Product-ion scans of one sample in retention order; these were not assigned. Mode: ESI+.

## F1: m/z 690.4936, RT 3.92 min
105.072 (15), 107.084 (24), 117.071 (22), 157.103 (15), 215.127 (100), 221.121 (16), 265.160 (17), 303.177 (22), 319.244 (15), 332.190 (18), 333.192 (15), 349.198 (35), 365.141 (25), 375.187 (18), 377.193 (15), 459.284 (15), 497.464 (17), 556.669 (15), 594.508 (15), 655.381 (47), 655.691 (16), 656.388 (16), 658.499 (17), 672.371 (16), 672.692 (16), 674.408 (32), 687.335 (21), 688.335 (17)

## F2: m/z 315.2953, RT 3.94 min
105.033 (4), 149.061 (19), 212.201 (100), 213.204 (14)

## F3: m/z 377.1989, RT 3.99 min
105.032 (9), 215.021 (5), 258.102 (100), 259.104 (8), 295.085 (11), 313.095 (6)

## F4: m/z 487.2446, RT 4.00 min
104.061 (6), 117.071 (8), 133.068 (7), 139.079 (5), 143.091 (6), 146.037 (9), 147.045 (6), 149.065 (6), 149.096 (5), 153.058 (8), 156.075 (5), 166.079 (5), 171.094 (7), 177.054 (6), 191.071 (8), 203.120 (5), 230.058 (6), 233.148 (6), 239.102 (6), 241.163 (5), 251.120 (7), 261.111 (19), 325.143 (100), 326.145 (28), 372.136 (5), 380.056 (5), 382.665 (5), 447.176 (10)

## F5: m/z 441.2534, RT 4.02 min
89.057 (48), 95.049 (37), 102.057 (37), 109.069 (38), 117.088 (37), 121.059 (38), 131.087 (37), 134.090 (35), 162.065 (45), 183.005 (42), 225.115 (37), 231.124 (38), 249.182 (45), 255.130 (35), 259.108 (38), 261.106 (35), 266.045 (35), 289.124 (38), 297.994 (43), 308.973 (42), 327.201 (38), 333.198 (40), 385.234 (57), 387.221 (37), 423.232 (37), 430.689 (37), 435.293 (37), 439.222 (100)

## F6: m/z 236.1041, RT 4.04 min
105.033 (29), 117.091 (10), 163.075 (100)

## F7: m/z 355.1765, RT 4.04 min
155.071 (11), 163.032 (4), 214.087 (4), 236.080 (100), 237.082 (9), 238.080 (5), 273.065 (15)

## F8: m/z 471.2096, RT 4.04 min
93.046 (17), 101.061 (16), 113.032 (20), 114.109 (16), 160.104 (18), 185.084 (38), 197.018 (15), 230.088 (18), 233.076 (53), 235.098 (16), 236.076 (19), 242.180 (17), 243.069 (15), 245.072 (23), 261.111 (100), 263.082 (15), 271.144 (17), 273.108 (20), 278.129 (15), 293.215 (15), 310.157 (18), 314.125 (15), 319.237 (15), 376.078 (15), 453.312 (17), 461.207 (16), 468.276 (23), 469.274 (15)

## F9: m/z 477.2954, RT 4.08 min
105.032 (46), 117.090 (23), 127.111 (8), 152.993 (10), 154.984 (8), 163.075 (99), 164.079 (25), 165.083 (8), 177.093 (8), 238.107 (8), 239.129 (100), 240.126 (10), 245.137 (11), 246.141 (8), 248.806 (9), 258.098 (8), 261.112 (11), 284.146 (8), 290.172 (9), 299.155 (9), 305.138 (9), 327.197 (8), 335.172 (9), 359.192 (8), 444.270 (10), 457.241 (13), 466.242 (8), 475.257 (10)

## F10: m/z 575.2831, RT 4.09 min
124.078 (4), 141.112 (4), 149.062 (5), 157.100 (4), 160.991 (5), 168.111 (5), 177.115 (5), 197.077 (4), 219.142 (5), 233.075 (6), 234.141 (4), 261.109 (65), 262.117 (10), 263.116 (6), 273.112 (4), 337.104 (100), 338.106 (25), 339.109 (7), 341.127 (5), 358.083 (6), 365.137 (8), 366.138 (5), 412.200 (5), 417.156 (5), 419.239 (5), 420.231 (6), 427.139 (6), 430.115 (5)

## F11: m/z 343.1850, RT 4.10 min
105.033 (48), 106.036 (8), 119.046 (5), 129.055 (5), 133.100 (5), 139.074 (8), 141.072 (5), 156.060 (6), 163.075 (100), 164.077 (14), 165.081 (9), 184.085 (5), 197.012 (5), 201.088 (6), 207.141 (5), 209.077 (5), 226.155 (5), 244.068 (5), 262.109 (5), 267.096 (5), 283.195 (5), 297.120 (5), 308.210 (5), 309.354 (5), 314.153 (5), 323.074 (6), 341.145 (5), 343.183 (8)

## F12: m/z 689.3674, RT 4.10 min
99.046 (39), 129.075 (38), 155.089 (39), 160.087 (38), 162.105 (45), 177.088 (41), 194.118 (38), 199.128 (38), 270.087 (39), 293.149 (41), 349.203 (100), 350.206 (49), 351.210 (52), 365.134 (56), 366.124 (41), 446.266 (52), 483.266 (45), 498.289 (39), 520.318 (38), 554.316 (38), 567.706 (39), 568.022 (41), 580.334 (45), 598.699 (42), 651.301 (42), 666.538 (45), 666.974 (42), 685.360 (39)

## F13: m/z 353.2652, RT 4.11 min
106.068 (22), 107.086 (22), 108.018 (20), 109.104 (24), 132.992 (21), 139.036 (20), 145.095 (22), 155.070 (23), 156.075 (27), 157.020 (19), 167.033 (21), 167.110 (19), 175.117 (19), 179.006 (25), 184.128 (25), 194.115 (22), 195.130 (24), 236.098 (22), 255.057 (22), 273.190 (23), 280.112 (22), 290.105 (20), 300.095 (21), 317.169 (21), 319.258 (21), 337.111 (20), 337.242 (22), 351.211 (100)

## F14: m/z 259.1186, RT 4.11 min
105.037 (15), 106.085 (32), 115.075 (16), 139.078 (16), 142.127 (17), 151.073 (16), 160.996 (11), 163.021 (17), 163.075 (15), 164.079 (13), 167.143 (15), 183.123 (23), 193.946 (20), 199.167 (100), 200.173 (31), 205.157 (16), 215.020 (17), 221.186 (15), 224.102 (18), 235.094 (23), 236.095 (31), 239.105 (20), 254.219 (16)

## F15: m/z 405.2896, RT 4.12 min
125.095 (7), 171.101 (10), 189.112 (7), 217.144 (19), 227.127 (18), 245.139 (24), 246.141 (5), 369.226 (17), 387.238 (100), 388.242 (27), 389.245 (5)

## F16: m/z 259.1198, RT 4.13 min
75.035 (11), 99.041 (10), 106.035 (11), 106.088 (12), 124.052 (10), 124.990 (13), 131.091 (11), 139.070 (11), 144.098 (11), 163.080 (24), 164.077 (19), 166.081 (12), 167.143 (11), 169.985 (17), 170.055 (11), 195.080 (15), 197.015 (15), 199.170 (100), 199.209 (10), 200.168 (12), 201.074 (12), 225.047 (11), 225.142 (11), 234.023 (15), 236.120 (11), 242.214 (11), 257.201 (13)

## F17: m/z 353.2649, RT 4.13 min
109.060 (36), 119.004 (46), 124.083 (39), 133.084 (38), 142.082 (36), 163.074 (38), 181.138 (39), 184.096 (39), 192.005 (36), 202.079 (36), 217.113 (41), 223.056 (36), 223.133 (54), 231.103 (36), 233.157 (38), 234.114 (38), 235.137 (38), 242.155 (43), 246.100 (36), 277.125 (41), 293.157 (36), 293.209 (39), 305.051 (41), 317.171 (38), 317.210 (39), 318.211 (45), 336.169 (39), 351.210 (100)

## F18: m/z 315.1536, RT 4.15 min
91.056 (6), 95.086 (7), 105.033 (33), 125.097 (6), 133.102 (6), 141.090 (7), 147.119 (6), 149.060 (100), 149.130 (6), 150.065 (14), 155.107 (10), 167.104 (9), 169.105 (6), 189.112 (5), 197.121 (6), 207.141 (6), 223.172 (7), 241.228 (7), 253.016 (5), 268.052 (6), 271.121 (6), 277.215 (13), 279.154 (8), 281.182 (5), 282.162 (6), 295.135 (6), 295.229 (14), 313.204 (5)

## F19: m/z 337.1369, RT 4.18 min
95.082 (34), 99.082 (43), 101.061 (37), 105.065 (34), 127.115 (43), 128.061 (39), 129.105 (43), 161.130 (34), 177.091 (41), 197.074 (39), 198.144 (36), 200.105 (52), 201.173 (39), 207.127 (36), 212.089 (45), 221.118 (37), 221.160 (39), 239.973 (39), 241.126 (36), 254.153 (37), 255.203 (36), 273.220 (59), 277.112 (43), 299.125 (34), 331.238 (43), 335.146 (39), 335.185 (57), 335.217 (100)

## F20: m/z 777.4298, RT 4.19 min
99.047 (32), 107.084 (33), 117.065 (39), 133.100 (64), 143.090 (32), 145.068 (33), 161.097 (38), 167.113 (32), 177.096 (32), 183.121 (100), 229.122 (41), 233.145 (34), 258.159 (34), 263.112 (34), 269.154 (32), 307.204 (33), 433.260 (37), 438.864 (38), 530.624 (34), 575.086 (34), 587.317 (38), 625.387 (36), 641.715 (33), 665.795 (34), 675.366 (37), 689.298 (46), 691.201 (37), 754.234 (34)

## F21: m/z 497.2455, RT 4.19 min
102.067 (7), 103.078 (6), 117.071 (6), 133.081 (6), 141.067 (6), 163.079 (6), 209.114 (6), 221.110 (6), 232.123 (7), 259.094 (24), 259.143 (6), 261.109 (100), 262.114 (11), 275.192 (6), 337.104 (7), 340.140 (6), 368.796 (8), 377.155 (6), 389.204 (9), 394.205 (6), 401.191 (6), 423.171 (7), 476.342 (6), 479.319 (8), 481.305 (6), 495.275 (12), 495.328 (8), 495.657 (6)

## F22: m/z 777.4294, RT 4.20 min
149.096 (34), 151.076 (33), 181.082 (31), 239.056 (36), 241.135 (49), 275.176 (32), 315.193 (36), 335.190 (32), 340.184 (33), 362.023 (33), 416.507 (33), 417.217 (42), 426.141 (33), 435.264 (42), 437.178 (100), 438.186 (36), 449.760 (32), 469.782 (32), 474.651 (33), 479.258 (33), 479.524 (35), 482.480 (38), 492.219 (34), 530.321 (32), 544.090 (40), 555.132 (38), 593.210 (32), 731.884 (32)

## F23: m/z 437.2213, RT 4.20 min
109.062 (8), 115.058 (10), 116.067 (9), 133.101 (14), 142.071 (8), 180.090 (8), 201.113 (8), 204.110 (8), 209.149 (8), 214.103 (10), 221.154 (8), 226.085 (12), 229.147 (8), 235.131 (15), 236.140 (11), 237.152 (8), 247.137 (11), 247.221 (8), 283.135 (8), 317.138 (11), 322.171 (9), 377.156 (100), 378.166 (15), 403.204 (13), 417.256 (8), 419.235 (8), 435.170 (11), 435.269 (36)

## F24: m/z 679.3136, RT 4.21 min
133.065 (4), 197.110 (5), 337.104 (37), 338.108 (11), 365.136 (100), 365.188 (5), 366.137 (17), 408.491 (4), 677.388 (6)

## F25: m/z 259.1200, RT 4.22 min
95.086 (69), 103.074 (83), 109.093 (61), 132.108 (56), 133.063 (53), 139.076 (100), 141.968 (56), 150.132 (67), 164.078 (64), 167.105 (53), 167.146 (61), 171.114 (53), 181.130 (64), 187.100 (58), 191.055 (58), 197.082 (72), 211.004 (56), 216.127 (69), 222.154 (58), 225.148 (61), 227.062 (81), 232.144 (64), 234.942 (61), 238.116 (69), 249.088 (67), 255.111 (67), 256.274 (72), 257.242 (56)

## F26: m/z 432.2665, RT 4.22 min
97.099 (5), 117.071 (4), 125.096 (12), 153.092 (5), 171.100 (4), 189.113 (8), 227.127 (49), 228.131 (11), 235.133 (19), 236.132 (4), 245.137 (100), 246.140 (14), 257.141 (4), 295.155 (7), 386.281 (6), 397.221 (21), 398.230 (5), 415.232 (61), 416.236 (17)

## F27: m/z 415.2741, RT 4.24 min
125.096 (55), 127.100 (15), 137.093 (14), 141.050 (13), 143.106 (25), 149.093 (13), 158.126 (14), 167.114 (16), 171.101 (86), 175.109 (13), 189.113 (85), 190.131 (13), 193.122 (12), 209.048 (12), 226.903 (12), 227.127 (100), 228.136 (12), 236.099 (14), 258.127 (15), 259.095 (22), 261.111 (69), 262.110 (32), 279.119 (14), 326.155 (13), 331.209 (14), 375.658 (14), 379.212 (17), 397.220 (85)

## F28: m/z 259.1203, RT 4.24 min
95.088 (47), 101.942 (35), 103.076 (60), 106.044 (49), 108.062 (47), 115.077 (40), 123.113 (37), 133.155 (33), 164.081 (75), 190.070 (46), 201.147 (35), 205.080 (42), 205.154 (33), 207.135 (37), 222.160 (40), 223.136 (37), 225.038 (35), 227.155 (35), 233.151 (37), 239.093 (39), 245.069 (37), 247.081 (100), 249.019 (33), 252.144 (37), 257.246 (40), 257.281 (33)

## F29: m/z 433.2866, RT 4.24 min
125.097 (5), 171.102 (11), 189.110 (8), 227.128 (53), 228.131 (8), 229.132 (4), 241.137 (5), 245.139 (100), 246.140 (14), 247.144 (4), 397.223 (18), 398.225 (11), 415.233 (40), 416.241 (11), 417.237 (4)

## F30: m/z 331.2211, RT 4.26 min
105.034 (22), 106.035 (15), 109.101 (5), 120.079 (6), 121.030 (5), 141.086 (5), 142.134 (5), 149.060 (100), 150.067 (17), 162.035 (5), 167.110 (5), 173.061 (5), 173.087 (5), 177.089 (13), 189.014 (5), 195.097 (6), 221.118 (5), 226.215 (8), 263.063 (5), 271.121 (5), 277.189 (7), 287.103 (5), 287.207 (6), 293.212 (6), 294.207 (5), 312.250 (5), 327.129 (7), 331.223 (8)

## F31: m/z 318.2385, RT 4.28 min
107.049 (100), 108.049 (8), 121.065 (8), 121.096 (7), 123.082 (7), 133.067 (7), 147.116 (9), 149.059 (20), 150.068 (9), 155.043 (7), 163.009 (9), 170.071 (9), 179.073 (15), 181.116 (7), 188.082 (18), 189.127 (21), 192.074 (7), 210.122 (7), 214.013 (7), 219.115 (9), 231.067 (7), 234.108 (8), 237.141 (8), 245.181 (7), 249.075 (8), 283.170 (45), 284.174 (22), 303.189 (8)

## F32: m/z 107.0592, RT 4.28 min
89.325 (87), 105.035 (100)

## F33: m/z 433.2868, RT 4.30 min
97.101 (4), 125.096 (4), 171.102 (6), 189.113 (8), 227.127 (80), 228.132 (14), 245.137 (51), 246.141 (7), 397.221 (26), 398.223 (8), 415.232 (100), 416.235 (20), 417.233 (9)

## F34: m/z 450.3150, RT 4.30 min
109.100 (5), 125.096 (10), 126.099 (4), 199.130 (5), 227.128 (62), 228.128 (14), 245.139 (55), 246.142 (4), 307.146 (5), 397.223 (31), 398.227 (11), 415.232 (100), 416.237 (22), 417.240 (4), 448.274 (4)

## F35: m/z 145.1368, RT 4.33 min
97.101 (30), 103.075 (100), 104.080 (29), 109.101 (36), 115.039 (21), 115.058 (15), 115.075 (55), 117.091 (59), 118.063 (18), 118.093 (18), 127.113 (29), 128.115 (15), 129.089 (17)

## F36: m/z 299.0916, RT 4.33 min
107.049 (100), 108.050 (28), 109.100 (7), 118.041 (6), 121.096 (6), 133.066 (12), 141.090 (6), 141.966 (6), 147.080 (6), 147.119 (6), 189.090 (6), 191.127 (9), 209.074 (7), 214.054 (6), 215.082 (6), 235.000 (7), 237.099 (12), 242.821 (7), 243.273 (6), 255.095 (6), 257.249 (10), 260.122 (6), 276.072 (7), 279.160 (7), 281.049 (21), 282.047 (11), 283.052 (10), 296.979 (6)

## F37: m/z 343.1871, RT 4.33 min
105.034 (57), 119.085 (4), 130.048 (5), 152.016 (4), 163.075 (100), 164.080 (22), 165.078 (10), 165.991 (5), 179.001 (6), 183.072 (4), 188.047 (4), 232.089 (4), 237.088 (5), 237.143 (7), 247.079 (4), 253.019 (4), 258.095 (4), 277.135 (4), 300.240 (5), 309.203 (4), 324.219 (5), 325.147 (4)

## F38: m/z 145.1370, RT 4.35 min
97.072 (11), 103.076 (100), 104.010 (9), 104.079 (12), 107.080 (10), 109.099 (18), 115.075 (15), 117.091 (75), 118.096 (16), 121.964 (11), 122.019 (14), 125.094 (12), 129.089 (10), 139.999 (10)

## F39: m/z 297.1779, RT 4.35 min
98.066 (5), 105.035 (10), 107.049 (100), 108.053 (8), 127.111 (5), 131.002 (5), 133.062 (14), 141.001 (6), 151.115 (5), 155.078 (5), 161.014 (5), 167.106 (5), 176.161 (5), 178.127 (5), 179.102 (8), 197.104 (5), 205.126 (5), 207.081 (8), 215.137 (5), 231.097 (5), 235.079 (5), 250.123 (5), 253.133 (5), 257.247 (8), 279.198 (5), 281.201 (7), 295.165 (5), 295.217 (6)

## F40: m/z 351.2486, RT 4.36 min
91.055 (24), 109.033 (24), 133.100 (26), 145.966 (26), 147.116 (24), 151.100 (28), 167.107 (25), 206.083 (28), 210.142 (23), 215.143 (26), 239.065 (23), 247.056 (28), 249.111 (26), 251.132 (24), 255.079 (29), 262.113 (26), 273.099 (24), 278.215 (44), 287.113 (25), 288.121 (26), 293.188 (28), 306.100 (26), 311.179 (24), 330.063 (25), 331.107 (29), 332.226 (24), 348.227 (28), 349.191 (100)

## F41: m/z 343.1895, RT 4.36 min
105.034 (52), 110.975 (5), 121.102 (5), 124.078 (5), 125.093 (5), 129.075 (5), 137.131 (5), 138.000 (5), 141.090 (5), 157.130 (5), 163.075 (100), 164.081 (14), 165.083 (5), 179.110 (5), 179.139 (5), 210.096 (5), 221.101 (5), 235.079 (5), 235.204 (8), 237.100 (5), 240.135 (5), 249.148 (5), 253.214 (6), 270.163 (5), 272.133 (5), 293.213 (6), 310.243 (5), 319.717 (7)

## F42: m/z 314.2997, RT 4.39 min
94.133 (5), 97.064 (4), 105.031 (16), 123.979 (5), 125.095 (5), 130.078 (6), 137.097 (6), 149.058 (100), 150.061 (18), 155.108 (10), 161.032 (5), 163.074 (5), 171.099 (5), 175.096 (8), 189.112 (5), 226.122 (5), 230.125 (6), 248.236 (6), 249.188 (7), 255.166 (7), 257.147 (5), 276.242 (5), 277.220 (5), 277.254 (5), 278.250 (15), 279.230 (5), 295.094 (8), 296.259 (7)

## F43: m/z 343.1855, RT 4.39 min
105.033 (62), 107.086 (5), 112.085 (5), 123.082 (6), 129.093 (5), 130.085 (5), 141.126 (7), 145.069 (6), 163.076 (100), 164.080 (28), 165.078 (9), 171.099 (6), 173.108 (7), 187.100 (5), 193.159 (5), 209.119 (11), 211.131 (7), 212.072 (6), 217.087 (6), 235.131 (5), 253.060 (6), 289.192 (6), 292.202 (6), 293.213 (8), 307.188 (6), 309.207 (7), 315.109 (6), 328.234 (5)

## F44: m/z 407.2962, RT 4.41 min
102.949 (32), 105.032 (35), 113.085 (41), 121.041 (58), 132.044 (44), 139.050 (83), 141.090 (32), 155.038 (32), 163.026 (38), 163.112 (35), 175.030 (32), 178.058 (32), 189.109 (32), 199.072 (35), 217.155 (41), 225.130 (38), 249.141 (56), 261.174 (36), 291.193 (36), 292.076 (33), 314.206 (35), 365.128 (33), 369.237 (65), 371.245 (61), 377.247 (36), 387.244 (100), 389.243 (36), 405.181 (45)

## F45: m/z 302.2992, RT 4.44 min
79.938 (8), 91.053 (6), 93.057 (6), 95.049 (8), 105.036 (8), 107.071 (8), 111.075 (7), 118.072 (6), 120.076 (6), 135.084 (7), 183.171 (16), 194.021 (7), 198.074 (7), 200.206 (6), 201.079 (6), 205.077 (6), 216.141 (7), 225.153 (7), 235.225 (8), 236.236 (23), 248.237 (8), 249.219 (12), 264.231 (7), 265.144 (6), 266.247 (100), 267.251 (35), 269.210 (10), 284.254 (9)

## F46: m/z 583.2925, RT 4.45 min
98.067 (28), 107.088 (25), 111.071 (27), 124.083 (25), 128.056 (26), 131.091 (25), 132.069 (29), 133.088 (35), 144.072 (25), 177.116 (75), 212.132 (27), 221.142 (37), 232.133 (29), 237.135 (29), 241.101 (26), 243.143 (51), 254.118 (26), 263.137 (33), 265.170 (26), 303.164 (27), 317.216 (28), 318.779 (29), 337.106 (33), 375.203 (26), 381.208 (33), 438.231 (34), 550.298 (26), 581.364 (100)

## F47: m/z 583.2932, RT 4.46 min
109.071 (31), 123.082 (32), 128.063 (47), 131.083 (45), 134.088 (35), 137.100 (31), 146.093 (100), 149.094 (36), 155.103 (33), 160.989 (31), 175.096 (40), 177.109 (40), 179.005 (32), 199.121 (31), 215.044 (31), 243.143 (35), 254.140 (38), 269.186 (33), 326.935 (35), 347.265 (32), 365.141 (58), 367.884 (33), 390.208 (31), 441.212 (31), 448.268 (35), 471.210 (31), 581.334 (59), 581.368 (55)

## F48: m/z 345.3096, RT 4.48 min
105.034 (46), 106.037 (7), 163.075 (100), 164.078 (26), 226.216 (52), 227.222 (8), 291.195 (7)

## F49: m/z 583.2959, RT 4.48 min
109.060 (55), 111.042 (62), 124.081 (57), 133.063 (60), 176.992 (73), 188.104 (60), 227.095 (55), 257.150 (57), 287.163 (57), 295.682 (60), 296.685 (68), 301.146 (65), 304.159 (62), 356.202 (57), 365.135 (82), 391.238 (75), 406.288 (57), 439.509 (60), 459.237 (70), 463.186 (57), 475.197 (62), 477.306 (57), 503.705 (68), 512.278 (65), 517.244 (62), 523.216 (85), 563.338 (70), 581.369 (100)

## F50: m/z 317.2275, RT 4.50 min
95.084 (7), 101.059 (16), 105.034 (37), 106.037 (6), 109.066 (6), 109.102 (7), 111.042 (29), 112.071 (7), 117.052 (7), 117.069 (8), 129.054 (39), 135.117 (8), 143.865 (6), 145.103 (6), 149.060 (100), 150.062 (22), 151.068 (6), 153.126 (30), 154.131 (7), 171.139 (14), 193.061 (8), 198.116 (6), 203.112 (8), 242.146 (6), 254.140 (7), 263.156 (6), 297.127 (7), 299.181 (9)

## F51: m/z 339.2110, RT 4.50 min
109.102 (4), 121.059 (4), 141.069 (4), 141.975 (5), 163.071 (4), 183.037 (4), 185.095 (4), 193.087 (4), 201.170 (4), 216.109 (7), 225.116 (4), 231.130 (5), 252.144 (6), 268.049 (6), 283.161 (6), 305.179 (4), 337.105 (100), 337.196 (5)

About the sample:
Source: Homo sapiens
MS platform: maXis
Preparation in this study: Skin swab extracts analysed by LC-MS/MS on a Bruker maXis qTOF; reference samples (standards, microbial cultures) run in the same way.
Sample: material: skin swab
Project: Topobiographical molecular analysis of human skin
